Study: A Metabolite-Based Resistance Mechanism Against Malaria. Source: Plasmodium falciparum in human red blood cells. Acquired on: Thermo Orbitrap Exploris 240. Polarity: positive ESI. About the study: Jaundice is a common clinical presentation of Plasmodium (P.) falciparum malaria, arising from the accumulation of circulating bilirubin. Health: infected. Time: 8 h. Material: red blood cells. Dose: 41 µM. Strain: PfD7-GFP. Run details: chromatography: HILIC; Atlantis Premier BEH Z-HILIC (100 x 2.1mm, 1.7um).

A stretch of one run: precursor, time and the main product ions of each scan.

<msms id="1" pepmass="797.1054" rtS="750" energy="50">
<mz>110.071 84.080 101.520 86.096 121.729</mz>
<relInt>999 590 390 387 374</relInt>
</msms>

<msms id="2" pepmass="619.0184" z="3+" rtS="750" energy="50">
<mz>1261.833 560.153 1405.480 880.246 282.721</mz>
<relInt>999 975 968 951 943</relInt>
</msms>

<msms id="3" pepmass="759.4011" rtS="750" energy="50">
<mz>291.910 90.031 98.178 141.523 217.957</mz>
<relInt>999 872 839 823 735</relInt>
</msms>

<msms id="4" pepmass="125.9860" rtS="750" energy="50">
<mz>84.960 108.044 76.049</mz>
<relInt>999 703 432</relInt>
</msms>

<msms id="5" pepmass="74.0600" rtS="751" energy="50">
<mz>46.065 74.060</mz>
<relInt>999 64</relInt>
</msms>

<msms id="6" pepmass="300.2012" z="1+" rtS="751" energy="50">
<mz>259.912 164.205 106.420 50.148 54.654 89.237 115.716 286.342 117.473</mz>
<relInt>999 934 931 903 901 866 844 825 738</relInt>
</msms>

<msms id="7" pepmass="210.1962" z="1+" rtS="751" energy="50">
<mz>151.039 68.983 81.904 81.036</mz>
<relInt>999 900 872 869</relInt>
</msms>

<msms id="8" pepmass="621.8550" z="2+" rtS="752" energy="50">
<mz>587.324 359.187 569.817 1175.634 483.786 421.709</mz>
<relInt>999 993 961 938 875 820</relInt>
</msms>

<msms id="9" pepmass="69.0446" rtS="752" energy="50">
<mz>69.045 55.657 61.902 46.582</mz>
<relInt>999 145 128 127</relInt>
</msms>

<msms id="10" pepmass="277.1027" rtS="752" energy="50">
<mz>84.045 81.487 159.712 61.515 213.796 57.207</mz>
<relInt>999 402 395 348 329 317</relInt>
</msms>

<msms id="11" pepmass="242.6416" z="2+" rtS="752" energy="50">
<mz>84.081 58.065 88.039 240.171 306.218 185.128 242.642 134.045 153.613 67.054</mz>
<relInt>999 970 759 603 565 450 399 254 206 206</relInt>
</msms>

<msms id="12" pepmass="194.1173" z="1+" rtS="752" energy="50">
<mz>135.044 194.118 107.049 58.065 106.944</mz>
<relInt>999 771 297 286 80</relInt>
</msms>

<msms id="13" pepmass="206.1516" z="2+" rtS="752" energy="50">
<mz>206.152 84.081 58.065 113.748 180.896 161.726 73.532 58.199 61.257 85.037</mz>
<relInt>999 253 231 123 123 120 114 112 105 100</relInt>
</msms>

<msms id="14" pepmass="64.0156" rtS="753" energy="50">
<mz>45.687 59.029 56.245 60.863 56.770 49.348 52.389 48.800 62.077 47.182</mz>
<relInt>999 835 798 785 777 770 756 744 740 730</relInt>
</msms>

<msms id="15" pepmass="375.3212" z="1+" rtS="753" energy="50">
<mz>54.428 106.766 74.124 174.323</mz>
<relInt>999 982 930 815</relInt>
</msms>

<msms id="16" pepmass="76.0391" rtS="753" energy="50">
<mz>76.039 75.274</mz>
<relInt>999 818</relInt>
</msms>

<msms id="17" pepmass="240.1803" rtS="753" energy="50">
<mz>53.034 84.966 107.051 194.808</mz>
<relInt>999 883 824 801</relInt>
</msms>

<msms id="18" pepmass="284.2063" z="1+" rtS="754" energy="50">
<mz>136.995 231.012 62.937 100.966</mz>
<relInt>999 892 779 660</relInt>
</msms>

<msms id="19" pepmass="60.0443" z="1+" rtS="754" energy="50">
<mz>60.044 43.018 42.034</mz>
<relInt>999 395 19</relInt>
</msms>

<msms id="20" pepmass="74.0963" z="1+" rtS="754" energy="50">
<mz>74.096 46.065</mz>
<relInt>999 102</relInt>
</msms>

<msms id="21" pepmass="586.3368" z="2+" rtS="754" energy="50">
<mz>216.174 149.501 282.689 153.218</mz>
<relInt>999 943 899 837</relInt>
</msms>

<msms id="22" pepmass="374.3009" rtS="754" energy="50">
<mz>172.443 64.004 50.957</mz>
<relInt>999 859 820</relInt>
</msms>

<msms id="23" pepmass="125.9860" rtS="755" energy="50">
<mz>84.960 84.066 96.898</mz>
<relInt>999 890 679</relInt>
</msms>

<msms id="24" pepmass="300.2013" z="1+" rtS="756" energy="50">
<mz>62.021 202.235 244.027 83.096</mz>
<relInt>999 940 838 791</relInt>
</msms>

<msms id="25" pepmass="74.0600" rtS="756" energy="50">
<mz>46.065 74.060</mz>
<relInt>999 71</relInt>
</msms>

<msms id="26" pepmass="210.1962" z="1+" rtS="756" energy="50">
<mz>57.635 63.939 139.124 61.100 54.158 72.286 48.779 56.003</mz>
<relInt>999 909 876 875 809 798 739 735</relInt>
</msms>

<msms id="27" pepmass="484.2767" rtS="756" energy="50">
<mz>84.081 72.081 480.036 207.874</mz>
<relInt>999 892 599 516</relInt>
</msms>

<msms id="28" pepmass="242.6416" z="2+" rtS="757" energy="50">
<mz>58.065 84.081 240.171 469.239 88.039 60.487 343.116 363.183 88.084 110.757</mz>
<relInt>999 898 640 526 519 459 402 396 385 380</relInt>
</msms>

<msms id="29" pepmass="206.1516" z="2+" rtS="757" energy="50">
<mz>206.151 84.081 58.065 221.889 121.983 70.065 316.469 175.045 127.895</mz>
<relInt>999 357 271 187 174 174 173 171 170</relInt>
</msms>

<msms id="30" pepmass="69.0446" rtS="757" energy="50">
<mz>69.045</mz>
<relInt>999</relInt>
</msms>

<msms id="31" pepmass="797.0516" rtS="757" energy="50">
<mz>110.071 84.081 86.097 498.158</mz>
<relInt>999 682 477 391</relInt>
</msms>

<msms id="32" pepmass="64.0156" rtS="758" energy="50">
<mz>47.345 59.737 40.498</mz>
<relInt>999 931 859</relInt>
</msms>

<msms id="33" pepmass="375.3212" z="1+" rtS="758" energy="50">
<mz>101.096 266.082 64.041 69.889 56.049</mz>
<relInt>999 992 904 755 754</relInt>
</msms>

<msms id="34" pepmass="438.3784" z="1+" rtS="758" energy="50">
<mz>69.204 240.955 94.744 87.405 50.907 155.245</mz>
<relInt>999 970 878 875 826 808</relInt>
</msms>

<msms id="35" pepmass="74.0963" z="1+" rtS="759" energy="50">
<mz>74.096 46.065</mz>
<relInt>999 105</relInt>
</msms>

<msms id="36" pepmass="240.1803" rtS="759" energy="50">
<mz>82.220 134.142 191.400 79.002</mz>
<relInt>999 932 856 848</relInt>
</msms>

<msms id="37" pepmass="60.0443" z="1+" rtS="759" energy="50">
<mz>60.044 43.018 42.034</mz>
<relInt>999 363 24</relInt>
</msms>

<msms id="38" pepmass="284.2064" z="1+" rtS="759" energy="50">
<mz>95.794 68.471 108.618</mz>
<relInt>999 890 875</relInt>
</msms>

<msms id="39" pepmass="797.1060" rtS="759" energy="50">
<mz>110.071 84.081 120.081 123.103 155.986</mz>
<relInt>999 677 448 420 386</relInt>
</msms>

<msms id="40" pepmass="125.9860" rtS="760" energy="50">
<mz>108.044 84.960 80.049</mz>
<relInt>999 469 358</relInt>
</msms>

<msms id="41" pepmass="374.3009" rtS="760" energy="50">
<mz>232.051 69.063 107.006 66.045 122.154 171.918</mz>
<relInt>999 880 840 819 778 737</relInt>
</msms>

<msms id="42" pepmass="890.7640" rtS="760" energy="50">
<mz>528.374</mz>
<relInt>999</relInt>
</msms>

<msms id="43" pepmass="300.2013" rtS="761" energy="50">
<mz>89.060 293.112 204.060</mz>
<relInt>999 802 737</relInt>
</msms>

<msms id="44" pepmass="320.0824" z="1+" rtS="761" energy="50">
<mz>228.422 280.504 191.040 142.304 300.178 73.747 208.447 217.656</mz>
<relInt>999 999 793 758 728 699 683 674</relInt>
</msms>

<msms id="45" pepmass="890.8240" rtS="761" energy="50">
<mz>605.291</mz>
<relInt>999</relInt>
</msms>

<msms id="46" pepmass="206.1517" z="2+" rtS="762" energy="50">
<mz>206.152 70.065 241.153 84.081 403.254 58.065 382.110 96.451 234.282 146.753</mz>
<relInt>999 441 298 290 284 283 278 270 269 259</relInt>
</msms>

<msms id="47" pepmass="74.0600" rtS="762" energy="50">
<mz>46.065 74.060</mz>
<relInt>999 48</relInt>
</msms>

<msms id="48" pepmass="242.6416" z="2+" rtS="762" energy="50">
<mz>84.081 337.890 73.110 345.084 240.563 125.520 60.041 152.183 221.524 53.888</mz>
<relInt>999 762 761 726 707 649 636 635 618 615</relInt>
</msms>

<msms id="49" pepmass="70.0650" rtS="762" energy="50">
<mz>70.065 41.082</mz>
<relInt>999 182</relInt>
</msms>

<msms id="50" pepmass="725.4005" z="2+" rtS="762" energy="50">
<mz>274.282 316.269 332.248 527.613 603.208 366.732 946.878 446.231 363.644 965.615</mz>
<relInt>999 961 948 871 868 865 865 857 856 827</relInt>
</msms>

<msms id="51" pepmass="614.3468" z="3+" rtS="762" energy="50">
<mz>512.757 170.592 241.399 1368.782 226.492</mz>
<relInt>999 924 918 855 823</relInt>
</msms>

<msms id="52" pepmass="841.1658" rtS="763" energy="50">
<mz>630.177 783.748</mz>
<relInt>999 846</relInt>
</msms>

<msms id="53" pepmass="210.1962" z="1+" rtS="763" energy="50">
<mz>139.123 85.884 62.188 49.515 82.784 142.695 52.331 131.575</mz>
<relInt>999 812 798 792 741 740 696 692</relInt>
</msms>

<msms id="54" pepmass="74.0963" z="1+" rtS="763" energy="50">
<mz>74.096 46.065</mz>
<relInt>999 111</relInt>
</msms>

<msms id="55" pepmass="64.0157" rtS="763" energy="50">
<mz>59.908</mz>
<relInt>999</relInt>
</msms>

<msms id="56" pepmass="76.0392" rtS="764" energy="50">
<mz>76.039</mz>
<relInt>999</relInt>
</msms>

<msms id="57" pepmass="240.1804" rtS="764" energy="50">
<mz>72.465 237.288 50.844 95.065 225.324 125.186 99.782 131.693</mz>
<relInt>999 955 889 887 881 858 852 826</relInt>
</msms>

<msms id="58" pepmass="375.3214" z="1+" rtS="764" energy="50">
<mz>95.164 65.857 152.353 87.802</mz>
<relInt>999 867 849 775</relInt>
</msms>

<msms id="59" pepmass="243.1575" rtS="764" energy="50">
<mz>84.081 84.044 164.522 151.833</mz>
<relInt>999 777 395 389</relInt>
</msms>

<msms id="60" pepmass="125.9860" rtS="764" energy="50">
<mz>108.045 69.065 98.863 49.037</mz>
<relInt>999 517 512 448</relInt>
</msms>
